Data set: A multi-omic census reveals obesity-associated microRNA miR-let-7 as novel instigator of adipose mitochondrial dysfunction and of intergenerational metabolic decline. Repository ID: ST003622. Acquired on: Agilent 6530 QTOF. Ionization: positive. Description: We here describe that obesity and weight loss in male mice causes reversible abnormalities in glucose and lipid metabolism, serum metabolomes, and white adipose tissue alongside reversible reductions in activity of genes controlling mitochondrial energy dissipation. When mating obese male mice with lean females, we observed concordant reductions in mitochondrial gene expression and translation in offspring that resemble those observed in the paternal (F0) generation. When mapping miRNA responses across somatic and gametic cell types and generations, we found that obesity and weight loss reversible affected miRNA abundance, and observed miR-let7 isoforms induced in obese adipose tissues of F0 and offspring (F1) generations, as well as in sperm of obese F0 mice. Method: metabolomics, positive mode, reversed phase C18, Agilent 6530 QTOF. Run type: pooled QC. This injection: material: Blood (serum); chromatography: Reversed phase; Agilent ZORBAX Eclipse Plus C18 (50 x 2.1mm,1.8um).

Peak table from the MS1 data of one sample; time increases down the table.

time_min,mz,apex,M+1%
2.87,90.010,8.3e2,-
2.87,195.121,6.7e2,-
2.88,146.073,1.0e3,-
2.88,182.083,7.4e2,-
2.88,156.046,1.4e3,-
2.88,162.110,7.1e2,-
2.89,142.052,9.8e2,-
2.89,127.038,7.4e2,-
2.90,90.006,9.8e2,-
2.90,152.027,8.8e2,-
2.90,123.058,8.2e2,-
2.91,223.990,1.5e3,-
2.91,194.122,1.1e3,-
2.91,330.115,6.1e2,-
2.91,100.933,6.2e2,-
2.91,104.106,6.0e2,-
2.91,418.189,5.9e2,-
2.92,279.134,1.6e3,-
2.92,72.938,9.9e2,-
2.92,234.949,9.2e2,-
2.93,139.967,1.3e3,-
2.93,203.051,1.2e3,-
2.93,174.959,8.5e2,-
2.93,144.065,8.4e2,-
2.93,199.028,6.3e2,-
2.93,174.954,8.4e2,-
2.94,348.164,6.8e2,-
2.94,106.049,6.3e2,-
2.94,109.946,6.0e2,-
2.94,323.040,6.0e2,-
2.94,307.066,2.8e3,-
2.94,151.097,7.9e2,-
2.94,171.993,6.5e2,-
2.95,142.961,1.6e3,-
2.95,131.930,1.2e3,-
2.95,181.991,9.1e2,-
2.95,193.933,5.9e2,-
2.96,136.051,2.4e3,-
2.96,195.997,1.3e3,-
2.96,159.971,1.1e3,-
2.96,197.996,9.6e2,-
2.96,154.968,1.9e3,-
2.96,253.028,1.6e3,-
2.97,212.001,1.5e3,-
2.97,228.044,9.3e2,-
2.97,130.966,1.3e3,-
2.97,108.961,1.0e3,-
2.97,152.027,8.4e2,-
2.98,149.987,1.0e3,-
2.98,59.061,8.7e2,-
2.99,159.006,1.8e3,-
2.99,140.961,9.9e2,-
2.99,257.969,9.1e2,-
2.99,151.092,9.0e2,-
2.99,217.105,6.6e2,-
2.99,156.972,8.3e2,-
2.99,199.987,7.4e2,-
3.00,186.969,7.1e2,-
3.00,199.024,6.3e2,-
3.00,99.046,6.0e2,-
3.00,193.929,5.9e2,-
3.00,167.012,1.9e3,-
3.00,60.048,1.0e3,-
3.00,133.925,6.2e2,-
3.00,140.994,6.1e2,-
3.01,183.987,1.4e3,-
3.01,139.964,1.3e3,-
3.01,119.087,8.6e2,-
3.02,145.048,2.4e3,-
3.02,68.992,8.2e2,-
3.02,236.939,7.9e2,-
3.03,223.989,1.7e3,-
3.03,142.054,1.1e3,-
3.03,128.070,9.1e2,-
3.04,203.050,1.0e3,-
3.04,147.075,8.6e2,-
3.04,116.070,8.3e2,-
3.04,85.028,5.8e2,-
3.04,101.078,1.7e3,-
3.04,127.036,7.8e2,-
3.05,184.985,1.4e3,-
3.05,146.072,1.3e3,-
3.05,113.961,7.2e2,-
3.05,236.942,6.7e2,-
3.05,151.096,5.9e2,-
3.05,145.046,1.9e3,-
3.05,159.004,1.9e3,-
3.05,123.057,8.0e2,-
3.05,323.067,7.0e2,-
3.06,959.964,2.0e3,-
3.06,181.987,1.1e3,-
3.06,152.024,9.3e2,-
3.07,140.968,9.5e2,-
3.07,200.995,7.4e2,-
3.07,138.965,9.1e2,-
3.07,132.004,8.9e2,-
3.07,100.158,8.7e2,-
3.07,143.991,6.0e2,-
3.08,160.074,1.4e3,-
3.08,100.934,5.8e2,-
